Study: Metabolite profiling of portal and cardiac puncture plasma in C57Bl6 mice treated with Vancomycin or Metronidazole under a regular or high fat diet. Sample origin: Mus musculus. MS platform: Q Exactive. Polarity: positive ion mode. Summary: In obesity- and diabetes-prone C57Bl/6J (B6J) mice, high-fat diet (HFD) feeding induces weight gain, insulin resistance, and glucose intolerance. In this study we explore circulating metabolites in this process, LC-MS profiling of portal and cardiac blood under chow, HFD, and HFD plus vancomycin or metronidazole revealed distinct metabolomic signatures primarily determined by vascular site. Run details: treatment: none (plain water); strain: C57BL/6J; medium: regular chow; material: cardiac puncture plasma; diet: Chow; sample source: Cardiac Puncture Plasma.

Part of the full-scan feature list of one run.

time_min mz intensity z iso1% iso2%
1.84 522.221 2.4e5 - - -
1.84 342.074 1.8e5 - - -
1.84 378.282 2.4e6 - - -
1.84 198.184 1.0e6 - - -
1.84 288.178 9.2e5 - - -
1.84 248.184 4.9e5 - - -
1.84 529.334 3.6e5 - - -
1.84 480.277 3.4e5 - - -
1.84 273.180 3.3e5 - - -
1.84 256.225 2.3e5 - - -
1.84 193.158 2.3e5 - - -
1.84 233.130 2.1e5 - - -
1.85 325.115 9.5e5 - - -
1.85 235.131 4.4e5 - - -
1.85 273.183 4.4e5 - - -
1.85 73.264 2.7e5 - - -
1.85 556.526 2.0e5 - - -
1.85 285.121 1.7e5 - - -
1.85 318.225 2.2e6 - - -
1.85 295.149 1.9e6 1 14 -
1.85 231.158 1.6e6 1 16 -
1.85 135.080 1.2e6 - - -
1.85 394.204 6.0e5 - - -
1.85 331.209 5.6e5 - - -
1.85 139.111 4.6e5 - - -
1.85 371.180 3.4e5 - - -
1.85 388.193 2.7e5 - - -
1.85 665.239 2.2e5 - - -
1.85 231.148 2.1e5 - - -
1.85 429.281 1.9e5 - - -
1.85 223.095 1.7e5 - - -
1.85 478.194 1.8e6 1 34 -
1.85 359.167 5.0e5 - - -
1.85 214.106 4.3e5 - - -
1.85 129.054 4.0e5 - - -
1.85 302.194 2.7e5 - - -
1.85 420.219 2.2e5 - - -
1.85 143.069 2.0e5 - - -
1.85 136.021 2.0e5 - - -
1.85 133.100 2.0e5 - - -
1.85 169.121 1.9e5 - - -
1.85 310.308 1.8e5 - - -
1.85 240.129 1.7e5 - - -
1.86 242.137 1.4e6 - - -
1.86 157.121 4.0e5 - - -
1.86 181.121 3.9e5 - - -
1.86 317.193 3.6e5 - - -
1.86 151.111 3.3e5 - - -
1.86 380.188 3.0e5 - - -
1.86 326.119 2.6e5 - - -
1.86 277.141 2.4e5 - - -
1.86 361.328 2.0e5 - - -
1.86 284.192 1.8e5 - - -
1.86 639.980 1.8e5 - - -
1.86 391.266 1.8e5 - - -
1.86 239.199 1.7e5 - - -
1.86 336.235 2.4e6 1 17 -
1.86 341.191 1.5e6 1 15 -
1.86 188.127 1.5e6 1 13 -
1.86 209.116 1.1e6 - - -
1.86 197.116 9.5e5 - - -
1.86 415.230 6.1e5 - - -
1.86 378.355 6.0e5 - - -
1.86 243.194 5.3e5 - - -
1.86 179.106 5.0e5 - - -
1.86 442.203 3.2e5 - - -
1.86 494.189 3.1e5 - - -
1.86 361.219 3.1e5 - - -
1.86 625.259 2.7e5 - - -
1.86 263.126 2.6e5 - - -
1.86 645.286 2.1e5 - - -
1.86 273.132 2.1e5 - - -
1.86 480.210 2.1e5 - - -
1.86 431.313 1.9e5 - - -
1.86 343.126 1.7e5 - - -
1.87 279.017 2.1e6 1 7 -
1.87 153.090 1.5e6 - - -
1.87 192.137 1.1e6 1 14 -
1.87 239.126 9.8e5 - - -
1.87 364.266 6.7e5 - - -
1.87 250.163 5.9e5 - - -
1.87 111.043 4.0e5 - - -
1.87 207.100 3.8e5 - - -
1.87 345.151 3.1e5 - - -
1.87 374.140 1.9e6 1 17 -
1.87 304.209 1.2e6 1 21 -
1.87 310.059 6.7e5 - - -
1.87 205.121 5.2e5 - - -
1.87 181.085 4.7e5 - - -
1.87 251.162 3.9e5 - - -
1.87 347.204 2.8e5 - - -
1.87 272.147 2.3e5 - - -
1.87 75.176 1.9e5 - - -
1.87 223.975 1.9e5 - - -
1.88 155.069 2.0e6 1 9 -
1.88 364.339 1.3e6 1 21 -
1.88 354.334 6.5e5 - - -
1.88 347.313 4.9e5 - - -
1.88 501.302 4.5e5 - - -
1.88 237.991 3.1e5 - - -
1.88 174.083 2.7e5 - - -
1.88 633.249 2.7e5 - - -
1.88 109.064 2.6e5 - - -
1.88 356.129 2.3e5 - - -
1.88 270.176 2.2e5 - - -
1.88 212.148 2.0e5 - - -
1.88 190.106 8.6e5 - - -
1.88 191.163 6.1e5 - - -
1.88 165.090 4.3e5 - - -
1.88 571.082 3.6e5 - - -
1.88 599.245 3.3e5 - - -
1.88 573.098 2.6e5 - - -
1.88 265.998 2.4e5 - - -
1.88 332.240 1.9e5 - - -
1.89 141.054 1.9e6 - - -
1.89 155.106 1.1e6 - - -
1.89 350.324 9.0e5 1 21 91
1.89 137.095 7.3e5 - - -
1.89 163.074 4.7e5 - - -
1.89 71.085 4.0e5 - - -
1.89 333.297 3.8e5 - - -
1.89 71.794 3.7e5 - - -
1.89 226.106 3.5e5 - - -
1.89 536.339 2.6e5 - - -
1.89 115.038 2.4e5 - - -
1.89 113.059 1.3e6 - - -
1.89 256.116 6.3e5 - - -
1.89 149.059 5.7e5 - - -
1.89 224.090 5.2e5 - - -
1.89 121.064 5.0e5 - - -
1.89 282.028 4.8e5 - - -
1.89 595.251 3.7e5 - - -
1.89 180.068 3.3e5 - - -
1.89 333.188 3.2e5 - - -
1.89 441.245 3.2e5 - - -
1.89 295.012 3.0e5 - - -
1.89 440.309 2.8e5 - - -
1.89 196.125 2.2e5 - - -
1.89 159.991 2.1e5 - - -
1.89 483.292 2.1e5 - - -
1.89 344.276 2.1e5 - - -
1.89 243.140 2.0e5 - - -
1.89 336.308 2.0e6 1 22 -
1.89 285.167 1.7e6 1 19 52
1.89 361.173 1.3e6 1 23 -
1.89 249.204 1.1e6 - - -
1.89 244.153 1.0e6 - - -
1.89 100.075 9.3e5 - - -
1.89 358.145 6.3e5 - - -
1.89 261.204 5.5e5 - - -
1.89 258.205 4.9e5 - - -
1.89 228.122 4.2e5 - - -
1.89 220.059 3.3e5 - - -
1.89 415.265 2.6e5 - - -
1.89 118.086 2.6e5 - - -
1.89 492.209 2.6e5 - - -
1.89 331.126 2.3e5 - - -
1.89 206.080 1.8e5 - - -
1.89 427.230 1.7e5 - - -
1.90 158.153 1.9e6 1 12 -
1.90 319.282 1.2e6 1 22 -
1.90 267.118 8.6e5 - - -
1.90 274.164 4.3e5 - - -
1.90 401.250 4.0e5 - - -
1.90 297.204 3.7e5 - - -
1.90 473.271 3.4e5 - - -
1.90 345.224 2.4e5 - - -
1.90 414.318 2.3e5 - - -
1.90 229.106 2.1e5 - - -
1.90 240.121 1.9e5 - - -
1.90 197.080 1.8e5 - - -
1.90 232.153 2.0e6 1 15 -
1.90 209.077 1.9e6 - - -
1.90 225.111 1.7e6 1 15 -
1.90 260.148 7.1e5 - - -
1.90 97.064 3.7e5 - - -
1.90 393.162 2.8e5 - - -
1.90 627.239 2.8e5 - - -
1.90 647.152 2.4e5 - - -
1.90 487.287 1.8e5 - - -
1.91 95.085 1.9e6 - - -
1.91 224.036 1.2e6 - - -
1.91 105.069 1.1e6 - - -
1.91 183.101 9.6e5 - - -
1.91 237.147 9.3e5 - - -
1.91 313.160 8.5e5 - - -
1.91 631.271 7.3e5 1 39 -
1.91 346.165 7.1e5 - - -
1.91 258.168 5.9e5 - - -
1.91 133.064 5.7e5 - - -
1.91 359.203 5.6e5 - - -
1.91 127.111 3.9e5 - - -
1.91 210.111 3.9e5 - - -
1.91 371.121 3.7e5 - - -
1.91 211.095 3.6e5 - - -
1.91 459.256 3.4e5 - - -
1.91 387.235 3.2e5 - - -
1.91 111.080 2.3e5 - - -
1.91 229.178 2.2e5 - - -
1.91 223.095 1.9e5 - - -
1.91 414.171 1.7e6 1 18 -
1.91 195.101 1.5e6 - - -
1.91 177.090 1.1e6 - - -
1.91 283.188 9.4e5 1 20 -
1.91 118.064 9.2e5 - - -
1.91 257.137 8.7e5 - - -
1.91 81.069 8.4e5 - - -
1.91 166.085 7.5e5 - - -
1.91 191.106 6.6e5 - - -
1.91 336.323 6.6e5 1 27 -
1.91 233.173 6.0e5 - - -
1.91 422.381 4.8e5 - - -
1.91 79.054 4.2e5 - - -
1.91 373.219 2.9e5 - - -
1.91 583.251 2.7e5 - - -
1.91 731.521 2.7e5 - - -
1.91 190.122 2.6e5 - - -
1.91 431.224 2.4e5 - - -
1.91 229.132 2.2e5 - - -
1.91 93.069 2.2e5 - - -
1.91 270.204 1.8e5 - - -
1.92 173.080 2.7e6 - - -
1.92 255.111 2.6e6 - - -
1.92 277.162 2.5e6 1 14 -
1.92 137.059 1.5e6 - - -
1.92 432.182 1.2e6 1 29 -
1.92 394.350 7.8e5 1 28 -
1.92 125.059 7.3e5 - - -
1.92 247.189 4.1e5 - - -
1.92 299.145 3.8e5 - - -
1.92 345.188 3.6e5 - - -
1.92 149.095 2.8e5 - - -
1.92 101.059 2.8e5 - - -
1.92 462.265 2.7e5 - - -
1.92 254.145 2.6e5 - - -
1.92 200.091 2.3e5 - - -
1.92 614.263 1.8e5 - - -
1.92 389.151 1.3e6 1 17 27
1.92 248.147 1.1e6 - - -
1.92 294.189 1.0e6 - - -
1.92 211.168 9.3e5 - - -
1.92 139.075 9.0e5 - - -
1.92 784.658 6.7e5 1 59 -
1.92 219.121 6.0e5 - - -
1.92 127.075 5.0e5 - - -
1.92 386.140 4.8e5 - - -
1.92 306.188 3.6e5 - - -
1.92 197.152 3.5e5 - - -
1.92 683.128 3.3e5 - - -
1.92 344.093 3.2e5 - - -
1.92 183.137 2.8e5 - - -
1.92 316.246 2.6e5 - - -
1.92 115.075 2.1e5 - - -
1.92 275.147 2.1e5 - - -
1.92 240.194 1.9e5 - - -
1.93 615.427 2.2e6 1 35 -
1.93 480.275 1.9e6 1 25 -
1.93 498.285 1.9e6 1 38 -
1.93 243.121 1.7e6 1 10 -
1.93 289.162 1.4e6 1 22 -
1.93 234.132 1.3e6 - - -
1.93 269.173 1.2e6 - - -
1.93 380.334 1.1e6 1 27 -
1.93 256.225 9.6e5 - - -
1.93 700.566 8.5e5 1 48 -
1.93 76.271 8.4e5 - - -
1.93 668.453 8.2e5 1 55 -
1.93 193.158 7.6e5 - - -
1.93 408.365 7.4e5 1 30 -
1.93 755.553 7.3e5 1 41 -
1.93 280.173 7.2e5 - - -
1.93 167.069 6.9e5 - - -
1.93 253.118 6.8e5 - - -
1.93 438.376 6.1e5 - - -
1.93 559.170 6.0e5 1 31 -
1.93 302.230 4.9e5 - - -
1.93 708.445 4.9e5 1 42 -
1.93 303.178 4.9e5 - - -
1.93 645.286 4.6e5 1 37 -
1.93 738.526 4.3e5 1 52 -
1.93 452.391 4.3e5 - - -
1.93 734.571 4.3e5 - - -
1.93 347.157 4.3e5 - - -
1.93 215.163 4.3e5 - - -
1.93 782.643 3.8e5 - - -
1.93 175.147 3.7e5 - - -
1.93 345.142 3.6e5 - - -
1.93 363.308 3.2e5 - - -
1.93 205.106 3.2e5 - - -
1.93 540.231 2.9e5 - - -
1.93 235.152 2.9e5 - - -
1.93 249.132 2.6e5 - - -
1.93 716.560 2.5e5 - - -
1.93 468.386 2.4e5 - - -
1.93 326.303 2.4e5 - - -
1.93 472.225 2.4e5 - - -
1.93 76.382 2.1e5 - - -
1.93 331.172 1.9e5 - - -
1.93 252.142 1.9e5 - - -
1.93 377.131 1.8e5 - - -
1.93 319.126 1.8e5 - - -
1.93 244.189 2.4e6 1 17 -
1.93 333.142 2.3e6 1 17 -
1.93 226.179 1.9e6 1 16 -
1.93 76.272 1.5e6 - - -
1.93 263.147 1.4e6 - - -
1.93 220.117 1.2e6 - - -
1.93 342.064 1.0e6 - - -
1.93 181.025 9.0e5 - - -
1.93 361.137 8.5e5 - - -
1.93 370.059 8.1e5 - - -
1.93 424.360 6.2e5 - - -
1.93 167.106 6.2e5 - - -
1.93 198.051 5.8e5 - - -
1.93 212.090 5.4e5 - - -
1.93 172.169 5.3e5 - - -
1.93 76.384 5.1e5 - - -
1.93 198.075 5.0e5 - - -
1.93 288.215 4.9e5 - - -
1.93 673.280 4.7e5 - - -
1.93 154.085 4.1e5 - - -
1.93 150.090 4.0e5 - - -
1.93 244.225 3.9e5 - - -
1.93 212.163 3.7e5 - - -
1.93 357.276 3.6e5 - - -
1.93 256.189 3.5e5 - - -
1.93 223.987 3.5e5 - - -
1.93 279.091 3.4e5 - - -
1.93 198.148 3.3e5 - - -
1.93 152.070 3.1e5 - - -
1.93 183.077 3.1e5 - - -
1.93 179.142 2.9e5 - - -
1.93 358.109 2.7e5 - - -
1.93 377.168 2.6e5 - - -
1.93 511.346 2.6e5 - - -
1.93 190.143 2.6e5 - - -
1.93 359.121 2.6e5 - - -
1.93 300.287 2.5e5 - - -
1.93 389.266 2.5e5 - - -
1.93 496.418 2.4e5 - - -
1.93 121.100 2.2e5 - - -
1.93 344.130 2.2e5 - - -
1.93 424.303 2.1e5 - - -
1.93 466.407 2.1e5 - - -
1.93 247.053 2.1e5 - - -
1.93 528.231 2.0e5 - - -
1.93 346.145 2.0e5 - - -
1.93 167.019 2.0e5 - - -
1.93 185.030 1.9e5 - - -
1.93 482.225 1.8e5 - - -
1.93 258.058 7.3e5 - - -
1.93 347.219 5.9e5 - - -
1.93 200.163 4.7e5 - - -
1.93 426.318 4.1e5 - - -
1.93 287.194 3.5e5 - - -
1.93 279.230 3.5e5 - - -
1.93 242.173 3.5e5 - - -
1.93 613.260 3.4e5 - - -
1.93 216.158 3.4e5 - - -
1.93 254.210 2.6e5 - - -
1.93 171.064 2.0e5 - - -
1.93 132.101 2.0e5 - - -
1.94 163.132 1.4e6 - - -
1.94 246.058 1.3e6 1 11 -
1.94 242.210 8.2e5 1 27 -
1.94 173.116 6.2e5 - - -
1.94 232.042 4.2e5 - - -
1.94 216.194 3.6e5 - - -
1.94 328.318 2.4e5 - - -
1.94 186.148 2.3e5 - - -
1.94 71.085 6.7e5 - - -
1.94 140.999 4.7e5 - - -
1.94 265.080 2.7e5 - - -
1.94 373.271 2.1e5 - - -
1.94 495.060 1.7e5 - - -
1.95 111.020 4.1e5 - - -
1.95 172.132 3.7e5 - - -
1.95 261.131 3.6e5 - - -
1.95 132.530 1.9e5 - - -
1.95 84.080 1.7e5 - - -
1.95 207.158 1.8e6 1 10 -
1.95 682.121 5.8e5 - - -
1.95 274.199 3.0e5 - - -
1.95 170.117 2.4e5 - - -
1.96 332.328 3.7e5 - - -
1.96 224.184 3.1e5 - - -
1.96 131.106 2.9e5 - - -
1.96 83.060 9.1e5 - - -
1.96 304.297 5.6e5 - - -
1.96 269.184 3.6e5 - - -
1.96 262.178 3.5e5 - - -
1.96 105.090 2.9e5 - - -
1.96 89.059 2.6e5 - - -
1.96 131.117 2.0e5 - - -
1.96 184.132 1.7e5 - - -
1.97 189.069 2.1e6 - - -
1.97 158.026 1.3e6 - - -
1.97 232.068 6.7e5 - - -
1.97 286.210 6.0e5 1 19 -
1.97 344.225 3.1e5 - - -
